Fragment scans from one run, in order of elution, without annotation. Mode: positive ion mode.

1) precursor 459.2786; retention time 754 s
  133.085 , 100
  89.060 , 68
  177.110 , 55
  221.137 , 15
  202.106 , 11
  283.176 , 10
  415.252 , 9
  216.128 , 8
  265.163 , 6
  131.068 , 6
  284.182 , 5
  91.077 , 4
  285.177 , 3
  245.147 , 3
  87.045 , 3

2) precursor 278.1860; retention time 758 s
  202.108 , 100
  123.117 , 65
  261.157 , 51
  253.833 , 42
  131.123 , 24
  145.047 , 17
  245.155 , 16
  228.122 , 16
  142.089 , 16
  217.817 , 15
  143.094 , 14
  162.071 , 13
  267.850 , 13
  254.168 , 12
  230.103 , 12
  184.132 , 11
  143.067 , 9
  115.072 , 8
  253.996 , 8
  81.071 , 8
  243.144 , 8
  193.135 , 7
  57.072 , 6
  102.087 , 5
  234.177 , 4

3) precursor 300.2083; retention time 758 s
  282.122 , 100
  168.172 , 98
  284.056 , 58
  202.110 , 53
  216.120 , 48
  123.117 , 38
  193.135 , 38
  253.988 , 32
  245.156 , 30
  155.080 , 28
  284.040 , 25
  176.089 , 25
  166.116 , 23
  258.172 , 22
  260.142 , 22
  145.048 , 21
  143.096 , 20
  250.157 , 20
  245.139 , 17
  223.940 , 17
  213.898 , 13
  202.100 , 13
  175.089 , 12
  285.185 , 11
  102.090 , 11
  184.123 , 9
  167.078 , 9
  159.065 , 8

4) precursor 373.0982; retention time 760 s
  357.062 , 100
  268.993 , 38
  266.998 , 14
  267.998 , 6
  283.043 , 5
  355.063 , 4
  287.010 , 4

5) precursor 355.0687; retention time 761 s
  355.066 , 100
  266.996 , 33
  202.108 , 9
  337.172 , 9
  73.046 , 4
  339.044 , 4
  309.186 , 3
  250.968 , 3
  284.175 , 3
  319.159 , 2
  309.070 , 2
  195.115 , 2
  281.049 , 2
  123.121 , 2
  265.037 , 2
  325.720 , 2
  177.115 , 2
  309.106 , 2
  268.983 , 2
  193.145 , 1
  242.151 , 1

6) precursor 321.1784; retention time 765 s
  233.124 , 100
  214.142 , 15
  250.156 , 12
  202.107 , 10
  216.123 , 8
  275.112 , 7
  284.193 , 5
  280.116 , 4
  285.189 , 4
  143.094 , 3
  280.131 , 3
  144.101 , 3
  251.136 , 3

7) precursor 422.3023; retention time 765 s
  212.147 , 100
  211.143 , 97
  182.190 , 15

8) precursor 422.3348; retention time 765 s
  212.146 , 100
  211.144 , 78
  182.190 , 16

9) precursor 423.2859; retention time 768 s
  212.146 , 100
  211.144 , 83
  213.148 , 68
  183.152 , 5
  335.188 , 3

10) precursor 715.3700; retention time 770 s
  295.095 , 100
  505.227 , 32
  715.378 , 31
  410.246 , 9
  496.769 , 8
  313.111 , 8
  543.230 , 6
  249.094 , 5
  438.212 , 5
  505.144 , 4
  595.291 , 4
  459.210 , 3
  459.249 , 3
  612.341 , 3

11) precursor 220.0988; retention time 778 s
  205.159 , 100
  150.058 , 70
  172.098 , 47
  174.094 , 30
  104.052 , 19
  202.082 , 13
  133.030 , 9
  156.103 , 9
  202.117 , 8
  202.095 , 7
  204.144 , 7
  131.950 , 3
  161.963 , 3
  161.984 , 3

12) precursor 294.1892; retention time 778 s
  202.108 , 100
  123.116 , 37
  245.142 , 33
  143.093 , 24
  184.137 , 17
  158.975 , 16
  216.123 , 16
  245.160 , 16
  284.182 , 14
  145.048 , 12
  188.009 , 12
  193.140 , 11
  243.150 , 10
  175.976 , 9
  81.072 , 9
  206.023 , 8
  228.131 , 8
  248.041 , 8
  250.146 , 7
  159.060 , 6
  120.057 , 6
  227.140 , 6
  190.124 , 6
  259.162 , 6
  124.120 , 5
  159.936 , 5
  276.130 , 5
  261.837 , 5

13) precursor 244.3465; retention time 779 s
  226.143 , 100
  184.136 , 25
  216.119 , 13
  208.129 , 11
  198.131 , 11
  188.127 , 7
  198.112 , 6
  198.170 , 6
  161.125 , 5
  202.103 , 4
  202.146 , 4
  198.041 , 4
  202.119 , 3
  166.141 , 3

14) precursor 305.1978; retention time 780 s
  202.106 , 100
  123.117 , 52
  216.121 , 36
  143.094 , 29
  250.154 , 22
  145.050 , 21
  284.187 , 20
  227.137 , 19
  243.149 , 18
  184.136 , 14
  203.110 , 13
  245.156 , 12
  245.142 , 12
  124.114 , 11
  156.099 , 9
  81.072 , 9
  285.179 , 9
  159.062 , 8
  246.151 , 7
  228.127 , 7
  261.835 , 6
  95.088 , 6
  271.174 , 5
  256.830 , 5
  85.069 , 5
  190.125 , 5
  257.163 , 5
  244.012 , 5

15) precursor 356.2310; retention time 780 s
  202.106 , 100
  216.124 , 39
  123.116 , 28
  143.094 , 21
  285.184 , 19
  245.147 , 17
  284.186 , 16
  145.047 , 14
  250.151 , 14
  284.691 , 13
  184.134 , 11
  324.224 , 11
  227.139 , 10
  203.113 , 9
  159.065 , 8
  284.935 , 6
  217.127 , 6
  271.170 , 5
  228.140 , 5
  81.072 , 5
  325.237 , 5
  298.209 , 5
  124.119 , 5
  324.203 , 5
  291.689 , 4
  204.117 , 4
  341.227 , 4
  285.690 , 4

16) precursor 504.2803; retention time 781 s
  504.281 , 100
  216.122 , 35
  290.160 , 13
  176.092 , 2
  189.074 , 2
  123.117 , 2
  372.247 , 2
  285.188 , 2
  159.069 , 2
  242.127 , 1
  391.734 , 1

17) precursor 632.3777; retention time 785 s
  632.385 , 100
  587.316 , 77
  587.350 , 66
  133.083 , 37
  173.078 , 17
  177.112 , 16
  349.200 , 16
  99.055 , 14
  155.069 , 13
  569.326 , 11
  243.113 , 11
  331.170 , 11
  217.110 , 11
  239.145 , 9
  239.155 , 9
  586.263 , 9
  89.060 , 8
  498.286 , 8
  305.160 , 6
  287.156 , 6
  131.074 , 5
  202.107 , 5
  175.094 , 5
  543.286 , 4
  243.131 , 4
  103.042 , 4
  331.187 , 3
  195.126 , 2

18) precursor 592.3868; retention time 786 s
  547.326 , 100
  592.380 , 83
  133.084 , 71
  177.114 , 46
  541.222 , 38
  173.094 , 34
  89.061 , 32
  574.365 , 26
  503.308 , 19
  472.219 , 19
  70.068 , 15
  268.159 , 15
  265.161 , 14
  444.256 , 13
  166.162 , 13
  412.181 , 12
  267.003 , 11
  523.182 , 11
  175.090 , 11
  485.280 , 11
  438.231 , 10
  427.237 , 10
  351.181 , 9
  472.271 , 9
  513.234 , 8
  281.044 , 8
  472.254 , 8
  444.266 , 8

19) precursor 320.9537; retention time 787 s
  202.106 , 100
  216.120 , 55
  123.119 , 39
  250.157 , 32
  245.148 , 27
  143.095 , 27
  320.952 , 22
  145.049 , 20
  214.127 , 18
  184.134 , 14
  284.184 , 12
  159.065 , 12
  227.139 , 11
  213.892 , 10
  261.836 , 10
  243.152 , 10
  203.103 , 9
  81.071 , 8
  265.163 , 8
  203.117 , 8
  288.859 , 7
  193.137 , 7
  217.129 , 7
  267.176 , 6
  228.142 , 6
  285.186 , 6
  275.078 , 6
  177.116 , 6

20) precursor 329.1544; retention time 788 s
  329.156 , 100
  202.108 , 25
  123.117 , 11
  255.123 , 10
  243.148 , 9
  271.258 , 8
  143.094 , 8
  245.150 , 7
  145.051 , 6
  174.990 , 6
  197.071 , 5
  216.121 , 5
  284.168 , 5
  184.133 , 5
  98.984 , 5
  293.185 , 4
  197.090 , 4
  190.122 , 4
  124.116 , 4
  327.236 , 4
  183.061 , 4
  283.127 , 4
  176.995 , 4
  267.134 , 4
  229.213 , 3
  227.137 , 3
  311.115 , 3
  284.190 , 3

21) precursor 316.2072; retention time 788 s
  202.106 , 100
  316.208 , 90
  195.075 , 44
  123.116 , 37
  216.118 , 34
  143.096 , 32
  285.184 , 23
  145.050 , 19
  184.136 , 18
  270.205 , 18
  227.143 , 17
  245.149 , 16
  284.186 , 16
  243.148 , 14
  162.076 , 14
  272.168 , 14
  228.127 , 14
  288.136 , 13
  250.153 , 12
  283.772 , 11
  246.126 , 10
  124.117 , 10
  303.199 , 10
  81.070 , 9
  247.131 , 9
  265.161 , 9
  298.114 , 7
  245.166 , 7

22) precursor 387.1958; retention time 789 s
  202.111 , 100
  286.141 , 72
  213.156 , 65
  177.099 , 50
  299.301 , 42
  341.071 , 33
  255.110 , 32
  203.105 , 32
  285.184 , 26
  116.070 , 25
  327.230 , 24
  123.114 , 23
  297.095 , 21
  245.141 , 21
  120.083 , 19
  305.057 , 19
  369.211 , 19
  171.074 , 19
  286.166 , 19
  281.046 , 19
  281.133 , 19
  190.130 , 17
  341.239 , 16
  329.141 , 16
  315.169 , 16
  243.145 , 16
  281.065 , 15
  257.255 , 14

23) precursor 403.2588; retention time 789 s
  202.105 , 100
  216.123 , 48
  123.118 , 36
  250.150 , 35
  285.183 , 32
  143.093 , 28
  384.731 , 22
  385.234 , 22
  324.219 , 19
  284.188 , 18
  349.722 , 18
  203.115 , 16
  259.153 , 16
  245.143 , 15
  145.047 , 14
  228.129 , 14
  159.062 , 13
  227.136 , 13
  341.240 , 13
  243.140 , 12
  246.142 , 12
  326.214 , 11
  403.255 , 10
  156.100 , 9
  261.829 , 8
  146.045 , 8
  81.070 , 8
  284.176 , 8

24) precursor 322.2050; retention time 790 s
  202.105 , 100
  143.093 , 60
  123.116 , 46
  188.987 , 46
  216.122 , 32
  281.136 , 32
  250.158 , 30
  81.071 , 29
  246.139 , 28
  322.206 , 25
  302.185 , 25
  227.138 , 24
  243.138 , 21
  245.142 , 20
  145.049 , 20
  158.973 , 19
  306.693 , 18
  234.025 , 18
  278.186 , 17
  265.158 , 17
  159.061 , 16
  188.004 , 15
  284.175 , 15
  276.177 , 14
  234.007 , 14
  160.984 , 13
  162.078 , 13
  243.150 , 12

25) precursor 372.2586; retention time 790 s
  356.068 , 100
  355.235 , 84
  267.995 , 40
  266.998 , 18
  133.085 , 15
  161.117 , 15
  360.169 , 11
  117.090 , 9
  282.049 , 9
  302.203 , 8
  372.260 , 7
  202.107 , 7
  89.062 , 7
  311.210 , 6
  73.048 , 6
  123.116 , 6
  177.111 , 6
  159.065 , 5
  286.016 , 5
  102.092 , 5
  251.972 , 5
  223.148 , 4
  193.143 , 4
  234.169 , 4
  73.062 , 4
  265.162 , 3

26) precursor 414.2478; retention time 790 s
  414.246 , 100
  200.127 , 35
  216.119 , 13
  123.118 , 3
  143.067 , 2
  315.071 , 2
  159.072 , 1
  213.166 , 1
  282.202 , 1
  202.100 , 1

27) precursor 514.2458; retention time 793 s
  478.220 , 100
  422.156 , 33
  435.164 , 24
  496.229 , 16
  379.106 , 10
  407.176 , 7
  421.159 , 4

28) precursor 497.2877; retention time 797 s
  285.139 , 100
  284.133 , 59
  165.080 , 31
  479.233 , 27
  485.285 , 27
  130.064 , 25
  285.158 , 24
  202.110 , 23
  147.047 , 23
  284.189 , 19
  131.069 , 19
  497.290 , 15
  324.221 , 14
  216.131 , 13
  147.064 , 12
  191.071 , 12
  129.055 , 11
  239.138 , 9
  213.161 , 9
  459.236 , 7
  285.180 , 7
  423.176 , 7
  399.122 , 6
  367.268 , 6
  123.117 , 6
  341.229 , 6
  426.279 , 5
  202.096 , 5

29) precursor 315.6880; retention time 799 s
  202.105 , 100
  154.074 , 67
  298.123 , 62
  171.126 , 59
  286.053 , 49
  146.060 , 46
  123.116 , 38
  248.176 , 33
  195.079 , 29
  284.184 , 28
  133.084 , 25
  133.064 , 24
  134.066 , 24
  245.140 , 23
  258.166 , 22
  216.123 , 21
  243.140 , 21
  302.198 , 21
  145.051 , 20
  143.093 , 18
  227.141 , 18
  124.112 , 17
  173.077 , 14
  288.146 , 14
  184.133 , 12
  126.054 , 11
  288.129 , 11
  285.176 , 10

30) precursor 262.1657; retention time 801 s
  262.165 , 100
  193.142 , 44
  198.123 , 33
  204.006 , 30
  202.100 , 24
  158.983 , 20
  216.095 , 19
  158.000 , 15
  123.115 , 14
  244.127 , 11
  243.149 , 11
  145.958 , 10
  142.122 , 10
  136.067 , 9
  241.163 , 8
  233.181 , 8
  221.148 , 8
  216.073 , 7
  203.103 , 7
  188.975 , 7
  171.107 , 7
  245.157 , 5
  244.102 , 5
  228.816 , 5
  57.074 , 5
  228.127 , 5
  216.126 , 5
  213.096 , 5

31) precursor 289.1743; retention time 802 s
  244.120 , 100
  271.145 , 52
  202.105 , 32
  289.171 , 30
  212.093 , 17
  196.078 , 15
  123.118 , 14
  258.177 , 12
  245.147 , 10
  265.102 , 9
  187.071 , 9
  243.150 , 8
  233.067 , 8
  130.091 , 8
  146.101 , 8
  171.128 , 7
  284.174 , 7
  145.049 , 6
  115.041 , 6
  271.168 , 6
  164.116 , 6
  243.111 , 6
  145.057 , 5
  190.124 , 5
  171.106 , 5
  89.062 , 5
  245.169 , 4
  207.093 , 4

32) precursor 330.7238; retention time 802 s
  258.115 , 100
  259.121 , 68
  202.104 , 63
  199.067 , 35
  123.116 , 32
  284.186 , 32
  240.108 , 29
  285.121 , 29
  149.098 , 26
  245.143 , 19
  143.099 , 18
  184.131 , 16
  285.046 , 16
  302.196 , 15
  284.686 , 15
  174.093 , 13
  287.137 , 13
  324.222 , 12
  150.100 , 12
  216.085 , 11
  214.064 , 11
  214.121 , 11
  241.091 , 11
  154.069 , 9
  215.115 , 9
  322.142 , 9
  121.100 , 9
  318.207 , 9

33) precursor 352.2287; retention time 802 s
  334.212 , 100
  335.142 , 20
  202.106 , 20
  324.225 , 14
  175.119 , 13
  123.119 , 12
  245.150 , 10
  193.133 , 9
  159.086 , 9
  288.205 , 7
  155.107 , 6
  240.086 , 6
  130.062 , 6
  327.232 , 6
  220.121 , 6
  145.045 , 5
  216.119 , 5
  335.127 , 5
  334.123 , 5
  282.161 , 4
  170.057 , 4
  145.053 , 4
  203.116 , 4
  335.157 , 4
  316.069 , 3
  171.126 , 3
  162.074 , 3
  284.193 , 3

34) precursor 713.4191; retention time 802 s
  713.416 , 100
  216.122 , 31
  499.297 , 26
  298.200 , 25
  285.181 , 3
  166.155 , 2
  159.065 , 2
  123.116 , 1
  581.391 , 1
  525.305 , 1
  459.254 , 1
  538.321 , 1
  324.215 , 1

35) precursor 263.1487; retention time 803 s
  227.128 , 100
  245.135 , 83
  171.099 , 47
  125.096 , 14
  153.093 , 5
  139.037 , 3

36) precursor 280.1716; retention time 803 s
  245.139 , 100
  227.127 , 81
  171.101 , 35
  149.025 , 17
  280.168 , 17
  150.026 , 13
  234.161 , 10
  234.018 , 8
  206.090 , 8
  143.104 , 7
  263.144 , 6
  188.987 , 6
  125.091 , 5
  239.164 , 5
  234.038 , 4

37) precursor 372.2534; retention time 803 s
  158.117 , 100
  356.069 , 39
  267.999 , 16
  123.117 , 10
  266.998 , 6
  101.060 , 4
  240.196 , 4
  184.132 , 4

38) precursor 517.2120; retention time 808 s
  302.054 , 100
  273.090 , 54
  153.062 , 33
  244.121 , 22
  499.238 , 14
  245.120 , 9
  301.045 , 8
  273.128 , 6
  300.054 , 6
  245.136 , 6
  452.988 , 4
  246.138 , 4
  272.083 , 4
  125.067 , 4

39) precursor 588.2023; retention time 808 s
  451.101 , 100
  344.058 , 98
  542.147 , 76
  299.047 , 65
  298.056 , 58
  303.040 , 47
  300.056 , 36
  542.185 , 26
  286.037 , 25
  226.004 , 24
  345.055 , 23
  306.035 , 23
  300.066 , 19
  410.104 , 18
  314.042 , 18
  201.109 , 17
  263.136 , 16
  341.032 , 14
  308.052 , 14
  299.029 , 13
  173.121 , 12
  240.992 , 12
  308.031 , 11
  341.047 , 11
  298.038 , 10
  332.042 , 9
  297.051 , 9
  451.132 , 8

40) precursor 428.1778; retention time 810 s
  235.106 , 100
  228.123 , 15
  263.101 , 13
  120.081 , 7
  166.086 , 6
  175.086 , 5
  202.107 , 5
  217.098 , 4
  341.058 , 4
  216.124 , 4

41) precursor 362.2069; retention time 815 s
  202.107 , 100
  236.126 , 41
  236.138 , 34
  123.119 , 33
  284.183 , 32
  216.119 , 30
  143.096 , 28
  300.069 , 28
  203.109 , 23
  345.172 , 23
  145.047 , 22
  285.184 , 22
  298.203 , 21
  302.194 , 20
  316.060 , 19
  184.132 , 19
  193.135 , 17
  246.140 , 16
  234.176 , 16
  344.195 , 16
  346.148 , 14
  345.189 , 14
  153.085 , 14
  208.105 , 14
  133.086 , 13
  217.114 , 13
  344.154 , 13
  184.095 , 13

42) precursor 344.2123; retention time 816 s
  202.111 , 100
  136.060 , 74
  299.145 , 73
  285.177 , 64
  165.080 , 63
  324.199 , 58
  245.037 , 51
  143.095 , 40
  228.127 , 37
  123.116 , 36
  184.132 , 35
  227.142 , 33
  284.182 , 32
  245.157 , 30
  135.085 , 28
  145.048 , 24
  85.063 , 22
  156.104 , 20
  327.212 , 20
  133.104 , 19
  286.194 , 18
  209.052 , 16
  203.100 , 15
  286.215 , 14
  326.240 , 10
  81.068 , 10
  320.211 , 10
  135.078 , 9

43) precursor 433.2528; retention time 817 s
  433.251 , 100
  216.123 , 19
  217.126 , 18
  218.128 , 15
  219.130 , 12
  430.243 , 9
  245.033 , 5
  415.136 , 4
  415.116 , 3
  123.115 , 3
  124.120 , 2
  244.146 , 2
  159.063 , 2
  162.074 , 1
  161.064 , 1
  263.040 , 1
  178.101 , 1
  177.091 , 1
  117.042 , 1
  156.977 , 1
  245.156 , 1
  413.174 , 1

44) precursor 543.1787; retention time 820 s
  409.098 , 100
  543.173 , 83
  355.069 , 26
  245.032 , 11
  353.053 , 6
  408.096 , 5
  305.054 , 5
  515.232 , 5
  444.176 , 4
  337.060 , 4
  515.204 , 4
  235.025 , 4
  319.059 , 4
  391.085 , 3
  355.118 , 3

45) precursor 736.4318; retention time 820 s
  133.085 , 100
  719.392 , 100
  719.420 , 58
  155.070 , 46
  89.062 , 37
  375.202 , 33
  173.080 , 33
  719.450 , 28
  331.174 , 28
  177.106 , 20
  125.063 , 18
  243.116 , 18
  481.260 , 17
  283.175 , 15
  525.300 , 14
  177.118 , 14
  221.134 , 13
  631.344 , 13
  569.322 , 12
  175.095 , 12
  261.129 , 11
  99.046 , 10
  437.226 , 9
  587.348 , 9
  305.161 , 9
  221.155 , 8
  221.140 , 8
  181.081 , 7

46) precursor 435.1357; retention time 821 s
  435.134 , 100
  417.122 , 77
  247.027 , 47
  229.015 , 15
  160.989 , 4
  158.973 , 4
  303.175 , 3
  397.164 , 3
  247.120 , 3
  246.037 , 2

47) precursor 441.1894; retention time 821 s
  401.173 , 100
  383.163 , 43
  253.082 , 28
  235.072 , 12
  421.180 , 8
  253.024 , 4
  207.078 , 3

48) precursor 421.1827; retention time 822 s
  383.163 , 100
  401.175 , 87
  233.076 , 13
  359.137 , 4
  339.176 , 4
  355.168 , 4

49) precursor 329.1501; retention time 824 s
  288.059 , 100
  283.052 , 93
  247.028 , 63
  202.107 , 51
  271.264 , 47
  255.122 , 34
  184.171 , 30
  170.154 , 26
  242.023 , 25
  183.067 , 24
  198.032 , 23
  311.054 , 23
  174.994 , 19
  324.215 , 17
  143.093 , 16
  284.191 , 16
  123.114 , 16
  145.047 , 15
  227.064 , 15
  229.223 , 14
  216.121 , 14
  270.051 , 14
  137.057 , 13
  293.049 , 13
  311.129 , 12
  98.985 , 12
  184.134 , 12
  291.035 , 12

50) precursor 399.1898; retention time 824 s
  399.186 , 100
  381.174 , 32
  211.091 , 27
  193.068 , 2
  202.102 , 2
  353.181 , 1
  137.046 , 1

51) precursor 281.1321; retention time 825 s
  263.062 , 100
  208.088 , 79
  227.057 , 71
  265.026 , 58
  155.070 , 55
  202.110 , 48
  151.033 , 47
  223.082 , 36
  245.076 , 36
  150.030 , 34
  217.058 , 33
  235.027 , 33
  235.134 , 32
  223.054 , 26
  253.151 , 21
  245.048 , 20
  235.073 , 20
  149.023 , 18
  171.106 , 18
  193.135 , 18
  189.053 , 18
  263.162 , 18
  175.985 , 17
  235.108 , 17
  153.090 , 16
  209.054 , 16
  207.095 , 16
  240.060 , 15

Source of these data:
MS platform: TripleTOF 5600
Preparation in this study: Cell-free supernatant lyophilized, extracted with cold acetone, resuspended in water:acetonitrile 95:5. Phenyl-Hexyl nanoLC, TripleTOF 5600+ ESI positive, data-dependent acquisition.
Run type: pooled QC
Method: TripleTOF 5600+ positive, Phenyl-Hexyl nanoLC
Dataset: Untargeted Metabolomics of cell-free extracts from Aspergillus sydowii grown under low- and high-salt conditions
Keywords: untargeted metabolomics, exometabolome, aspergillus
